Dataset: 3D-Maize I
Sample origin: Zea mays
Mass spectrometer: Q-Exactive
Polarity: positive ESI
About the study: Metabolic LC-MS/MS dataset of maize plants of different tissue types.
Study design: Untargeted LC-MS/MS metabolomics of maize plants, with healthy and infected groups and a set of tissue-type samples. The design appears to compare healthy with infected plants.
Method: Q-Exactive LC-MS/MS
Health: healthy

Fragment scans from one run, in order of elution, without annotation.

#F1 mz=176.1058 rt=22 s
135.0794 100
176.1054 90
150.0550 64
134.0730 51
82.0531 42
88.0229 26
108.0699 19
95.0619 18
83.0617 17
94.0538 10
93.0461 9
136.0649 8
161.0835 8
116.0718 7
107.0616 7
87.0451 6
136.0839 6
121.1025 5
149.0974 5
83.0570 5
107.0867 4

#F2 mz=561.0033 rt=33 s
248.9917 100
205.0020 84
186.9914 64
230.9813 44
386.9870 33
404.9976 29
267.0072 8
249.9992 7
223.0156 7
343.0034 7
206.0083 7
387.9974 6
161.0142 6
158.9987 5
212.9739 5
168.9822 4
368.9829 4
231.9866 3
143.0037 2
324.9904 2
179.0250 2
361.0124 2
406.0052 2

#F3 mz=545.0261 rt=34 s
371.0082 100
283.0301 93
327.0190 87
265.0192 41
239.0406 35
373.0084 31
145.0363 30
389.0286 27
257.0541 25
328.0286 24
301.0450 22
284.0366 21
255.0385 20
309.0141 20
237.0273 17
233.0162 13
372.0167 10
163.0467 10
189.0257 9
353.0032 7
266.0245 7
310.0144 7
211.0476 7
391.0185 7
127.0406 6
109.0293 6
354.0055 6
354.9915 6

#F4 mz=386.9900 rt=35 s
163.0389 100
205.0019 86
248.9917 76
186.9914 73
230.9814 45
161.0125 15
158.9986 12
155.0724 11
206.0083 10
267.0068 9
177.0577 8
168.9829 8
85.0299 8
127.0405 7
223.0149 7
283.0343 7
249.9984 7
105.0712 6
145.0508 5
198.0782 4
212.9730 4
173.0830 3
179.0365 3
164.0444 3
230.9611 3
207.0679 3
135.0451 3
327.0269 3

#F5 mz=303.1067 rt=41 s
303.1048 100
202.1079 17
101.0613 15
163.0412 12
102.0930 9
142.0881 8
85.0297 7
203.0548 4
127.0406 4
99.0455 4
162.0784 3
184.0979 3
145.0505 3
123.1184 3
137.0616 2
187.1466 2
143.0352 2
196.9933 2
203.1129 2
113.9660 2
141.0538 2
205.0061 2

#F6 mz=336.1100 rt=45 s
336.1051 100
163.0413 12
207.0399 2
123.0459 2
88.0767 1

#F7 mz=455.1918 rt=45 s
455.1901 100
163.0388 16
128.9707 2
180.8584 1
86.1018 1

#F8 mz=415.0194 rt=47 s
263.0074 100
219.0179 57
245.0009 38
201.0101 25
173.0143 25
163.0413 22
127.0400 14
186.9934 11
175.0293 10
216.9820 9
205.0038 9
237.0311 8
105.0712 7
202.9656 6
88.9928 6
264.0155 6
155.0026 6
85.0297 6
172.9912 5
128.9670 5
340.9619 5
122.0979 5
200.9928 5
115.1070 5

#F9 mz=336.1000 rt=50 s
336.1049 100
163.0413 9
118.5632 2
79.6689 2

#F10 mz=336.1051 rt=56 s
336.1052 100
163.0388 12
304.2559 2
206.2287 2

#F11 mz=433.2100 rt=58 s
155.0703 100
433.2073 39
173.0833 23
217.1070 18
111.0445 15
156.0762 11
389.1812 11
83.0505 8
163.0412 5
129.0563 5
127.0765 4
237.1150 3
219.1046 2
198.0240 2

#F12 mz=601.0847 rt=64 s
163.0388 100
409.0217 40
252.9833 22
330.9937 14
302.9971 8
145.0299 8
363.0205 8
234.9716 7
391.0189 6
375.0464 6
164.0441 5
410.0295 5
135.0451 5
396.9539 5
139.0400 5
186.0833 4
286.8752 4

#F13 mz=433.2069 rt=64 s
155.0702 100
433.2079 31
173.0810 19
217.1069 14
111.0444 12
156.0740 10
163.0412 8
389.1885 7
83.0504 7
237.1153 6
198.0249 5
129.0561 5
127.0764 4
219.1042 2
193.0874 2
101.0611 2
261.1360 2
191.1087 2

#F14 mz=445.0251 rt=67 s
163.0390 100
284.9867 20
145.0285 12
164.0426 11
399.0187 10
135.0458 7
266.9818 7
353.0199 6
285.9944 3
400.0267 2

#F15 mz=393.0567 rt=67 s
163.0390 100
231.0112 34
149.0233 30
150.0267 19
135.0461 11
145.0305 9
164.0446 9
255.0219 5
237.0114 5
393.0555 5
273.0308 3
185.0233 3
151.0297 2
117.0359 2
232.0174 2

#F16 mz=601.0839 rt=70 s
163.0390 100
409.0216 36
252.9833 15
330.9958 14
303.0005 13
234.9723 12
410.0334 11
164.0433 6
363.0197 5
427.0389 5
145.0297 5
421.0523 4
135.0456 4
345.0103 3
276.9833 3
391.0167 3
312.9847 3
260.0858 2
403.0372 2
409.9772 2
166.0921 2

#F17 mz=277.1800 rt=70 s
172.0968 100
87.0446 58
163.0390 38
173.1005 12
88.0772 8
267.0383 8
158.0836 7
149.0252 6
88.0485 4
173.0839 3
86.0615 2
185.0142 2
215.0420 2

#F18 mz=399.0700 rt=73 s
163.0389 100
225.0136 71
399.0671 37
267.0240 31
127.0405 22
194.0836 21
85.0300 18
260.0964 18
226.0196 16
90.9779 15
370.0861 7
284.9911 7
182.0826 7
152.0723 6
81.0709 6
107.0505 6
109.0298 6
201.0151 6
351.3121 5
101.0608 5
164.0439 5
381.0565 5
99.0450 5
314.7925 5
331.7457 5
105.0193 5
147.0661 4
116.0795 4

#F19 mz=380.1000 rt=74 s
380.0958 100
163.0412 67
218.0444 10
145.0300 8
135.0452 7
121.0153 4

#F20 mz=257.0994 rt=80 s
257.0995 100
163.0413 28
169.0363 8
87.0452 7
84.9608 6
169.0504 6
106.0930 4
101.0212 4
80.8683 4
91.0560 4

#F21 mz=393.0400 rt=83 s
231.0111 100
163.0390 42
149.0234 23
185.0210 16
150.0271 13
232.0144 8
164.0445 5
230.9893 5
145.0295 3
135.0452 2
151.0309 2

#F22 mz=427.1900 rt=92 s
427.1939 100
147.0443 28
85.0296 3
119.0508 3
145.0511 2
163.0405 2
139.0914 2

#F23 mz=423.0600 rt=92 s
147.0439 100
239.0228 50
257.0374 27
333.0333 26
315.0228 20
251.9743 11
148.0485 10
307.0529 10
163.0406 9
119.0499 8
225.0617 8
331.0497 8
413.0818 8
213.0461 7
143.0035 7
196.0630 7
161.0141 7
164.0451 7
395.0729 7
221.0160 7
186.9933 6
333.0700 6
349.0641 6
316.3918 5
337.3375 5
91.0559 5

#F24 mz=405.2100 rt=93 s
208.0638 100
207.1379 33
147.0460 21
209.1204 17
225.1486 14
180.0657 14
259.1112 13
209.0641 13
227.1312 11
226.0750 11
149.0981 10
163.0411 9
199.0393 9
178.0525 9
261.0493 8
177.0571 7
85.0299 7
244.0618 7
189.1299 7
191.1093 7
135.0824 7
119.0871 7
85.0662 7
131.0873 6
123.0817 6
99.0817 6
207.0676 6
389.1881 5

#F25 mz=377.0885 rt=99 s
377.0848 100
147.0459 40
231.0109 38
178.0497 31
163.0392 29
179.0541 25
169.0264 20
102.0929 18
215.0561 15
185.0227 8
85.0296 6
145.0304 4
359.0782 4
196.0623 4
197.0452 4
241.9153 3
312.0403 3
118.9216 3

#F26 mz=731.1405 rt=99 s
231.0111 100
393.0426 44
163.0391 39
361.0896 35
185.0212 18
147.0460 16
178.0525 13
230.9895 6
362.0979 4
394.0506 4
232.0183 4
165.0570 3
481.3621 3
204.9961 3
196.0621 3
83.9837 3
186.0259 3
266.9734 3
291.8182 3
343.8489 3
169.0278 3
197.0457 3
143.1230 2
325.9388 2
75.1087 2

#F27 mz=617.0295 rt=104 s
163.0391 100
454.9975 70
237.0069 63
255.0173 30
264.9867 30
150.9936 28
177.0072 27
282.9978 23
158.9986 18
273.0321 18
209.0000 18
221.0006 16
436.9962 14
131.0033 14
149.0136 11
219.0000 7
247.0154 7
190.9882 7
456.0086 7
177.0572 6
238.0118 6
169.0041 6
145.0298 6
202.9879 6
322.9976 5
132.9822 5
427.0234 4
164.0435 4

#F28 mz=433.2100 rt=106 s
155.0702 100
433.2067 41
237.1118 34
209.1536 24
163.0390 19
173.0807 18
219.1015 18
111.0444 16
217.1069 15
193.0860 13
177.0936 12
83.0505 11
149.0960 10
191.1095 9
156.0738 9
179.0708 8
389.1873 7
208.0639 7
125.0980 5
231.0137 5
191.1463 5
238.1178 5
227.1676 5
127.0765 4
135.0448 4
209.1200 3
153.0562 2
129.0564 2

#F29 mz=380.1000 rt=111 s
380.0950 100
177.0546 21
218.0424 18
163.0389 18
145.0284 14
185.0421 7
147.0441 6
117.0335 3
178.0580 3
135.0443 2
219.0453 2
164.0447 2
273.0322 2
200.0346 2
119.0509 1
255.0201 1
161.0138 1
269.0362 1
271.1111 1
146.0330 1
149.0608 1
287.0485 1
89.0397 1
143.0031 1
249.0301 1
91.0554 1
109.0296 1
306.0581 1

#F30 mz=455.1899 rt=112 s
455.1889 100
163.0388 11
172.0973 6
145.0300 4
177.0562 2
252.9830 2
240.0858 2
337.0986 1
164.0438 1
158.0830 1
353.0946 1
234.9718 1
253.1627 1
111.8811 1

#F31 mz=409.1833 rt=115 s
248.0529 100
203.0527 76
229.1236 41
185.0449 29
249.0598 12
266.9868 10
248.0295 6
201.0399 5
177.0565 5
249.1118 4
163.0408 4
231.1024 3
145.0301 3
230.1263 3
247.0604 3
247.1322 3
210.1769 3
231.1377 3
202.0488 2

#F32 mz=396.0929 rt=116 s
185.0422 100
231.0473 44
177.0552 40
132.0463 30
396.0965 29
207.0683 22
145.0302 20
203.0554 18
271.1123 17
163.0407 14
242.1046 10
370.0878 9
178.0516 9
127.0407 8
85.0297 7
317.1167 7
224.0935 7
175.0414 6
109.0296 6
299.1050 6
147.0456 6
161.0616 5
305.1130 5
134.0404 5
379.0937 5
105.0200 4
91.0558 4
93.0178 4

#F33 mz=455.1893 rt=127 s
455.1888 100
177.0573 12
145.0302 4
335.0866 4
116.9874 4
177.0096 4
98.9769 4
158.9980 3
172.0983 2
353.0970 1
178.0598 1
87.0453 1
295.0875 1
348.3001 1
249.0820 1
254.1040 1
239.0756 1
98.9713 1
168.0235 1
128.1639 1

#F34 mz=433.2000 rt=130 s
155.0703 100
208.0639 28
237.1121 24
173.0809 23
219.1017 17
217.1105 16
111.0458 16
156.0760 11
265.9876 11
209.1203 10
83.0496 10
191.1069 9
177.0936 8
149.0983 7
193.0889 7
284.0022 7
89.0613 7
389.1870 7
271.0644 6
85.0299 6
129.0563 5
127.0772 5
131.0872 5
207.0684 5
179.0732 5
202.1107 5
147.0455 5
227.1285 3

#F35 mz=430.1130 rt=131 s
314.0658 100
224.0554 40
329.0658 30
299.0546 28
207.0654 27
368.0765 25
315.0700 25
86.0606 24
196.0635 14
327.0560 12
430.1187 8
225.0787 7
330.0740 7
175.0414 7
369.0856 7
147.0457 4
300.0625 4
287.0597 4
328.0583 4
177.0568 3
89.0612 3
127.0403 3
137.0250 3
353.0713 3
311.0584 3
339.0921 3
85.0299 2

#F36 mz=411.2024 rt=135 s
411.2010 100
299.0598 2
85.0296 1
177.0563 1
395.0809 1
327.0529 1
325.0397 1
109.0302 1
232.0645 1
127.0402 1
273.0955 1
174.8663 1
179.9141 1
105.8691 1
194.7675 1
163.0403 1
221.7883 1

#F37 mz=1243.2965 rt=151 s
633.1423 100
634.1457 31
331.0996 16
324.0235 3
635.1451 3
632.9984 3
325.0375 2

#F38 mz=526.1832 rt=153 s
293.0918 100
369.1081 77
265.0970 50
337.0812 44
355.0918 31
311.1021 31
303.0498 27
370.1189 21
309.0927 21
476.1538 21
294.1032 17
339.1053 17
323.1061 16
325.1223 14
281.0970 14
263.0859 14
291.0816 14
294.0775 13
387.1233 13
319.0751 9
264.0922 8
371.1273 7
338.0895 7
310.0967 7
277.0647 6
295.1099 6
406.9955 6
356.1011 5

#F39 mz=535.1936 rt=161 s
341.1132 100
188.0341 71
287.0549 62
220.0608 21
342.1170 20
323.1024 19
166.0887 16
206.0479 14
288.0637 13
373.1468 10
136.0772 10
295.1112 9
189.0402 9
355.1341 8
341.0746 5
313.1216 4
177.0566 4
347.1259 4
85.0295 4
108.0822 4
154.0878 4
324.1089 4
123.1182 3
321.2479 3
207.0674 3
138.0925 3
97.0298 3
297.1271 3

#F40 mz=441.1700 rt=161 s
441.1717 100
397.1833 39
287.0371 23
289.0532 22
398.1857 11
423.1632 11
379.1799 8
355.1776 7
202.1110 7
193.1225 5
424.1681 3
243.0502 2
127.0404 2
163.0415 2
85.0296 2
227.0547 2
135.1182 2
271.0452 2
107.0870 2
355.1378 2

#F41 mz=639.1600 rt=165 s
303.0497 100
331.0809 29
431.0970 20
304.0526 18
413.0863 17
85.0298 12
299.0545 12
449.1063 11
395.0769 10
367.0801 7
332.0849 6
129.0549 6
287.0592 4
97.0298 4
329.0707 4
127.0405 3
303.0009 3
325.0743 3
317.0694 3
450.1198 3
432.1077 3
396.0835 3

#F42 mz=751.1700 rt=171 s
299.0551 100
413.0867 87
605.1138 30
395.0763 30
287.0598 25
587.1047 23
569.0937 23
329.0716 22
300.0587 20
414.0980 19
85.0299 17
606.1313 12
367.0883 12
588.1172 9
570.1059 9
353.0712 8
396.0853 7
129.0559 6
339.0900 6
299.0247 5
339.0542 4
431.1047 4
413.0369 4
311.0586 4
551.0858 3
288.0621 3
301.0628 3
323.0613 3

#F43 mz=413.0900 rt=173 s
299.0548 100
395.0759 74
413.0866 40
329.0652 27
353.0649 26
367.0813 25
339.0544 24
396.0794 23
300.0584 23
325.0761 22
339.0921 22
287.0549 20
323.0552 19
311.0558 13
313.0755 12
397.0895 11
368.0865 8
377.0728 7
324.0597 7
385.0919 7
327.0551 7
288.0637 6
349.0774 6
127.0407 6
340.0956 5
330.0758 5
379.0876 5
369.0675 5

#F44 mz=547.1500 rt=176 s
391.0801 100
379.0808 87
481.1119 83
325.0710 76
409.0938 74
493.1114 66
337.0717 62
401.1741 61
511.1231 59
349.0703 56
307.0658 52
367.0808 44
295.0598 41
392.0929 34
363.0928 34
482.1246 33
512.1388 33
313.0757 32
353.0710 31
419.0834 30
365.0726 30
361.0771 30
410.1030 29
373.0769 28
463.1102 28
494.1275 27
380.0929 26
309.0810 24

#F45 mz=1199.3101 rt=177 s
413.0865 100
299.0549 75
395.0761 69
431.0974 50
477.1035 32
157.0494 31
414.0907 25
85.0290 23
287.0548 21
367.0811 19
339.0931 16
432.1010 15
396.0866 14
449.1167 14
459.1006 14
329.0710 12
323.0610 11
368.0905 10
300.0638 10
111.0457 9
83.0503 8
327.0533 8
413.0375 7
339.0533 6
299.0245 5
175.0619 5
129.0558 5
478.1095 5

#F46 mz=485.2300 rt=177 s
485.2372 100
441.2456 21
399.2424 6
442.2562 5
403.0413 5
271.0451 1
385.0291 1
202.1092 1
339.0528 1
229.0349 1
245.0652 1
123.1185 1
289.0543 1
393.8275 1
369.0634 1
81.0714 1

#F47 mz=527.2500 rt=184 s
289.0528 100
527.2466 94
287.0369 52
279.1926 16
483.2661 15
245.0672 12
290.0614 10
243.0513 10
288.0452 7
263.2021 7
484.2685 7
261.1864 6
209.0831 3
81.0709 2
275.2009 2
95.0867 2
441.2543 2

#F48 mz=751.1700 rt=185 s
299.0549 100
413.0867 75
605.1141 44
587.1031 32
395.0755 28
287.0598 23
414.0909 21
606.1201 19
300.0588 17
588.1189 12
329.0717 12
367.0878 12
396.0876 8
85.0297 7
327.0546 4
323.0572 4
339.0919 4
311.0583 4
377.0694 3
353.0709 3
397.0938 3
569.1073 3
385.0964 3
413.0360 3
368.0899 3
607.1372 2
379.0875 2
351.0935 2

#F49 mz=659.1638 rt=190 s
331.0810 100
497.1474 25
332.0844 19
659.1570 18
329.0715 9
453.0793 9
498.1505 8
435.0686 7
315.0497 6
627.1329 6
316.0583 4
85.0298 4
381.0635 4
349.0392 3
454.0935 3
436.0795 3
321.0429 2
153.0198 2

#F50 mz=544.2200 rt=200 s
284.1490 100
254.1383 37
498.2100 22
285.1524 20
235.1236 11
266.1432 8
544.2225 8
284.1199 5
499.2226 5
127.0403 4
209.1066 4
195.1038 4
181.0886 4
85.0298 4
207.0675 4
220.0982 4
161.0615 4
260.0917 3
255.1464 3
135.1182 3
221.1065 3
238.1094 2
454.9101 2
204.1052 2
258.8807 2
147.0455 2
183.1028 2
215.0721 2

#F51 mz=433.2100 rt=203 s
155.0703 100
433.2070 38
173.0811 20
217.1069 15
156.0760 12
111.0457 12
151.0391 11
353.0715 8
389.1802 8
397.0909 7
379.0893 6
202.1107 6
313.0753 6
333.1390 6
129.0563 6
135.0459 5
169.0520 5
83.0505 5
127.0771 5
189.1150 5
125.0976 4
367.1446 4
81.0711 4
349.1322 4
123.1180 4
199.0404 3
299.0593 2
399.1702 2
